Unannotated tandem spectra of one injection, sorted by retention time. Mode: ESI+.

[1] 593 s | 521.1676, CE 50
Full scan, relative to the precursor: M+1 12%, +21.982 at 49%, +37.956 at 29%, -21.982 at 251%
61.617 368
61.736 339
68.075 315
68.660 338
82.843 327
95.265 422
140.469 327
165.785 367
239.626 345
283.070 999

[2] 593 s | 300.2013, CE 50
57.854 683
113.021 891
158.579 756
202.107 999
243.891 776

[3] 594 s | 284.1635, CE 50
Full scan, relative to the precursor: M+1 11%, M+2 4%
67.233 389
95.470 456
127.050 507
182.243 463
182.466 429
205.881 405
239.105 999

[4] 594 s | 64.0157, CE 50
50.850 999

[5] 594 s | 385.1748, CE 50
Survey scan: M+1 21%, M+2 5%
84.044 231
130.050 279
147.076 225
239.106 999

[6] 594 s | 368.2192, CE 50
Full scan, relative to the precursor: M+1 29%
154.526 779
162.031 999
165.527 718

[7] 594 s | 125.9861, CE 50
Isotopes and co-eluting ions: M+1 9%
42.006 323
47.994 361
53.002 361
108.045 999
120.029 337

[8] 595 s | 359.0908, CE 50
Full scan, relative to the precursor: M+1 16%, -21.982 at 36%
62.969 70
110.035 70
173.031 87
191.040 999
216.062 66

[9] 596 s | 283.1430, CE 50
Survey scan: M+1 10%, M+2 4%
58.858 158
61.641 168
72.785 153
72.840 155
200.701 163
232.183 166
239.106 999

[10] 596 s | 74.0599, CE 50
46.065 999
74.060 71

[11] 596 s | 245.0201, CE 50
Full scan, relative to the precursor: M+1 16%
116.999 999
117.982 942
140.998 735
160.005 605

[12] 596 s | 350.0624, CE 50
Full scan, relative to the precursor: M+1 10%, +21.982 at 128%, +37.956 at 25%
99.972 360
115.980 223
116.998 999
117.983 592
140.999 231
160.005 503
178.014 275
273.875 262
341.978 238

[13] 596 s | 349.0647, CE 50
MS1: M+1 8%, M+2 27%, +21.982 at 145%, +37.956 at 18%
57.985 139
77.883 140
116.000 258
116.985 156
159.007 999
200.033 198
308.238 122

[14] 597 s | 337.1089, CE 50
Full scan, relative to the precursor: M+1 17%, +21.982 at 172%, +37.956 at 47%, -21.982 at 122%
51.903 636
73.484 514
102.575 650
191.041 999

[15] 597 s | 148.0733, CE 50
84.044 367
85.048 999
130.050 47
131.054 499

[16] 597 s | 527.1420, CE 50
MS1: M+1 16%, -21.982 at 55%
57.751 82
135.952 71
136.469 79
191.040 999

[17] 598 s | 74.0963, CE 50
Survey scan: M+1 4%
46.065 103
74.096 999

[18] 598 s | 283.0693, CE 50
65.917 108
142.157 118
152.038 107
204.241 120
239.107 881
283.071 999

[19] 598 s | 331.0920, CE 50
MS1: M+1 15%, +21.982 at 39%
56.965 397
124.007 999
142.018 775
185.024 355
203.035 613
226.052 375
308.284 299

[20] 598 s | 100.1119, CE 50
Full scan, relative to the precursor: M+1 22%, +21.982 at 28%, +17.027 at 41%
55.054 293
58.992 156
83.085 152
100.112 999

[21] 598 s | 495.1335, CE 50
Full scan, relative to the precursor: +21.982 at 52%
52.974 959
71.152 844
105.375 905
159.006 999
172.457 855
301.771 963

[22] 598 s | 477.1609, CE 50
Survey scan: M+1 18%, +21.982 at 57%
124.007 628
203.036 458
239.104 999
249.153 586
435.002 486

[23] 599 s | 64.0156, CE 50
44.620 999

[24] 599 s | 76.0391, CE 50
47.717 720
47.830 686
47.853 866
55.271 728
65.106 690
76.040 999

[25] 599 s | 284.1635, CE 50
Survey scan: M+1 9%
80.194 669
94.677 605
182.496 631
239.104 999
274.899 619

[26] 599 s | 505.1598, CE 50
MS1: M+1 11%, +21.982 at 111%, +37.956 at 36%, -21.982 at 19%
303.917 868
317.156 999
408.934 799
449.682 718
461.091 795

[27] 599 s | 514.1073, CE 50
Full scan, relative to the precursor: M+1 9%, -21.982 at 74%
168.943 905
195.992 839
240.987 646
306.034 510
324.048 999
469.997 466

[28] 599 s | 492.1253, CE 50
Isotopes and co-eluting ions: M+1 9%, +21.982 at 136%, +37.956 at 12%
95.081 854
176.811 902
176.955 999
189.207 815

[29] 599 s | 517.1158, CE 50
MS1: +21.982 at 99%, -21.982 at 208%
180.178 849
246.974 891
382.000 999
423.662 865
428.165 862

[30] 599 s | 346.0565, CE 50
51.016 302
63.012 312
73.008 300
110.976 312
128.987 999
155.999 448
256.061 373
333.845 333
336.768 296

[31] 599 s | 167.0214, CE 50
84.960 999
94.938 342
115.942 293

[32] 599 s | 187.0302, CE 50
54.322 715
54.948 568
64.398 511
78.226 495
88.021 752
119.975 999
146.368 567

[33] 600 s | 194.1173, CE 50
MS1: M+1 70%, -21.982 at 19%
58.065 290
107.050 157
117.920 82
135.044 999
194.117 496

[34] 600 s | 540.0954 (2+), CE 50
141.116 262
191.040 333
248.941 366
274.014 313
358.986 334
359.974 638
372.050 393
377.001 999

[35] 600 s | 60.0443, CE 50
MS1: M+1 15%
42.034 22
43.018 362
60.044 999

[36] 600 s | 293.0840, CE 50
61.408 453
104.624 575
231.018 500
280.720 511
293.084 999

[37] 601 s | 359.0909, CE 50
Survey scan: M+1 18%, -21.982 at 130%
107.922 51
173.029 74
174.037 48
191.040 999
266.045 58

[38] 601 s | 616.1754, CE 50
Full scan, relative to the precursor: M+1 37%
67.004 95
497.144 459
498.149 771
557.161 712
616.174 999

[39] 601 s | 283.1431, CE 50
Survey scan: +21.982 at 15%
67.244 353
68.534 324
179.691 344
208.170 371
239.107 999

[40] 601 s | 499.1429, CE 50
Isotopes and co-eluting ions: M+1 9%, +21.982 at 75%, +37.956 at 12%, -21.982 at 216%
199.043 255
260.327 262
261.089 999
273.098 277
353.073 572

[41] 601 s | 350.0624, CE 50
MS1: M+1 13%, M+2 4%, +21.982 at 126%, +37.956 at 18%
99.972 376
116.998 999
117.983 453
140.998 251
160.004 406
243.973 145

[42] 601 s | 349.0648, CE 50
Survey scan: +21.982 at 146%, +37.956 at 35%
69.079 80
74.962 99
93.937 88
116.001 337
116.985 131
132.990 98
159.006 999
200.033 185

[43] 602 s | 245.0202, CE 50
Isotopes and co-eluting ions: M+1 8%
99.971 269
102.018 312
116.998 999
117.983 386
160.005 405
188.036 346

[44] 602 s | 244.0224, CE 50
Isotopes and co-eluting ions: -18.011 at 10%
89.948 748
116.001 999
159.006 970
236.907 746

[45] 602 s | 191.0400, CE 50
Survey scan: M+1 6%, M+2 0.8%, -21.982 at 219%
49.884 54
60.831 57
67.090 60
153.234 65
173.030 168
191.040 999

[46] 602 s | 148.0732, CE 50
84.044 363
85.048 999
102.075 45
131.053 538

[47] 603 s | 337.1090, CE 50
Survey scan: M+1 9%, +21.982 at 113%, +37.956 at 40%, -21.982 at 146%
61.176 776
66.734 847
83.367 850
142.575 798
191.041 999
269.065 964

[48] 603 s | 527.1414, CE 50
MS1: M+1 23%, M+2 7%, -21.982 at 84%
56.086 66
156.886 70
191.040 999
221.239 81

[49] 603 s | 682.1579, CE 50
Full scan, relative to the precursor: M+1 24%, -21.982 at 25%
78.256 871
79.740 724
121.762 689
154.045 754
191.041 999
217.610 917
365.285 751

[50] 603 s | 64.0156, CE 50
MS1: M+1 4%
46.357 845
47.579 831
55.177 999

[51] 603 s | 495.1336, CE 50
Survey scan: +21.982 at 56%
54.240 815
94.712 914
95.085 919
128.538 936
151.410 843
217.365 903
294.236 999
349.070 924

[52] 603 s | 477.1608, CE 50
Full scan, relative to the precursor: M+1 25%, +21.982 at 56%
59.155 813
59.363 818
63.066 786
107.778 749
191.568 738
228.427 999
251.202 749
265.202 843
303.558 759
344.481 819

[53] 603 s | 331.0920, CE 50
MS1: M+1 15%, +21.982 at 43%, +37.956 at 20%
64.016 333
124.007 917
142.017 976
185.024 766
203.034 999

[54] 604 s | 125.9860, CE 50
41.400 348
43.779 447
90.337 426
108.045 999
124.273 460

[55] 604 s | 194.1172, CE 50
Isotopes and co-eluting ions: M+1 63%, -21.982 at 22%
58.065 334
107.049 216
135.044 999
194.118 493

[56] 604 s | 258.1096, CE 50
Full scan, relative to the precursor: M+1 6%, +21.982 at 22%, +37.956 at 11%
86.097 201
104.107 999
125.000 289
184.073 113
258.106 93

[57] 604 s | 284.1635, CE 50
61.486 919
79.035 840
121.828 999
253.468 779

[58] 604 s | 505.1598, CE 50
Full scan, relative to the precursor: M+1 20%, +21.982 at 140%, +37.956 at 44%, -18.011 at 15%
70.059 999
259.231 902
278.826 905
287.954 828
498.689 973

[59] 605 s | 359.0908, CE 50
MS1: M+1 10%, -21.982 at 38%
191.041 999
198.409 175
312.704 152

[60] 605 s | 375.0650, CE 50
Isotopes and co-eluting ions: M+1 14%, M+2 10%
58.899 839
68.100 745
207.015 999
252.796 771
302.361 687
315.258 848

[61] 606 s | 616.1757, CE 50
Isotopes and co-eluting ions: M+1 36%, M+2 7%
483.127 124
497.143 394
498.149 735
557.162 772
616.177 999

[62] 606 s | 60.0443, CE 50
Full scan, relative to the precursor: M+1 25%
42.034 22
43.018 388
60.044 999

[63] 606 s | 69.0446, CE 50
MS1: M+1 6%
45.720 104
69.045 999

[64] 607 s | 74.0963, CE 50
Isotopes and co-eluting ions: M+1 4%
46.065 105
74.096 999

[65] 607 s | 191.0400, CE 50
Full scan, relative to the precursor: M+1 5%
45.830 378
54.476 490
55.554 481
56.835 426
72.166 477
72.391 498
74.083 415
87.538 424
95.126 435
191.040 999

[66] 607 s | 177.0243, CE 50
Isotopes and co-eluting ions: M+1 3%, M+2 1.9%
159.015 261
159.998 328
165.939 219
177.025 999

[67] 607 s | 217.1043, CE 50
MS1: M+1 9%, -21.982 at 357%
58.676 801
71.941 999
99.391 822
129.679 862
142.237 874
159.266 944
186.924 863
201.332 932
217.104 961

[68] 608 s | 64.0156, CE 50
47.921 999

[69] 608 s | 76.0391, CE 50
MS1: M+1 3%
48.899 981
76.039 999

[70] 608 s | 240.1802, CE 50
54.545 799
82.006 927
88.076 999
92.439 990
165.750 879
181.747 773

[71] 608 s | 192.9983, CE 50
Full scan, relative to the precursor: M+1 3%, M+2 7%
48.258 916
57.782 897
58.087 903
68.222 870
112.405 999
135.017 987

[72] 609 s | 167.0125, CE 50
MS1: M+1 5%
62.551 136
68.802 120
84.960 999
94.084 142

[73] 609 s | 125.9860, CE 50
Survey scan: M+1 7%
108.044 999

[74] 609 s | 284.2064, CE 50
61.067 864
69.918 756
86.097 999
165.998 964
175.215 879
198.796 869

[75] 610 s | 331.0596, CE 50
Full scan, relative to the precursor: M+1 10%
75.515 112
139.697 135
159.998 189
177.025 999
219.609 126
226.019 119

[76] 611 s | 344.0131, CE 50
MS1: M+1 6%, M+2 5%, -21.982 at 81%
66.169 815
92.142 889
117.819 855
181.322 999
213.974 995
299.647 743
305.687 962

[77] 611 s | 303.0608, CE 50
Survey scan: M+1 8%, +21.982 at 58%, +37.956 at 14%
109.991 553
145.029 999
171.008 397
186.055 362
189.017 626
212.036 601

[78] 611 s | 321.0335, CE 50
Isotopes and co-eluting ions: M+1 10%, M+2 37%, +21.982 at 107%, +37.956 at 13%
68.914 577
101.902 570
144.991 999
163.001 772

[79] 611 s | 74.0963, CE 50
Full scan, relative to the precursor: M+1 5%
46.065 116
74.096 999

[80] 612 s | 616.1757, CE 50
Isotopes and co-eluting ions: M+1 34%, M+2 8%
92.070 93
482.117 141
483.124 130
497.143 511
498.150 732
557.162 732
616.177 999

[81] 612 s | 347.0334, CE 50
60.885 601
65.050 620
118.914 699
192.999 999

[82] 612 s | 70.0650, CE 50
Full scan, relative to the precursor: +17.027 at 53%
56.766 133
70.065 999

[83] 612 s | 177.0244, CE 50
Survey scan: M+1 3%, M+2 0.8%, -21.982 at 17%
62.982 186
159.014 286
159.998 522
177.025 999

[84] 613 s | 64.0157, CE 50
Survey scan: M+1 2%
60.190 999

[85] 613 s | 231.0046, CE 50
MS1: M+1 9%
56.894 951
63.021 999
73.068 949
94.074 972
223.818 889

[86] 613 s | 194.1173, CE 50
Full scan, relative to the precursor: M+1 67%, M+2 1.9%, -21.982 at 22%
58.065 278
107.050 273
135.044 999
194.117 657

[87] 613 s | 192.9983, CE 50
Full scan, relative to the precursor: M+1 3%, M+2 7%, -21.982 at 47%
57.626 783
92.658 913
97.573 886
99.304 781
142.354 962
165.663 999

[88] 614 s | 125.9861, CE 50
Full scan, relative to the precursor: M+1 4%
40.966 588
59.047 698
62.995 580
80.947 682
84.960 656
103.955 773
108.045 999

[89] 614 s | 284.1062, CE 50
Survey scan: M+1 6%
86.096 999
94.954 329
125.000 529
211.051 312
249.741 325
284.106 448

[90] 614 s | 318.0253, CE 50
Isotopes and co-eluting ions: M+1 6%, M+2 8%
60.233 337
66.256 329
129.200 399
183.337 313
228.031 999
247.238 344

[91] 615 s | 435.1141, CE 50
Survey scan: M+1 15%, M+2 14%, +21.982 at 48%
63.949 832
71.454 876
81.274 852
86.763 876
89.803 867
90.667 852
109.119 827
159.537 902
261.547 999

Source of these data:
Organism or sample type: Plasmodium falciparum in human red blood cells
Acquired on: Thermo Orbitrap Exploris 240
Dose: 41 µM
Time: 12 h
Health: infected
Material: red blood cells
Strain: PfD7-GFP
Sample: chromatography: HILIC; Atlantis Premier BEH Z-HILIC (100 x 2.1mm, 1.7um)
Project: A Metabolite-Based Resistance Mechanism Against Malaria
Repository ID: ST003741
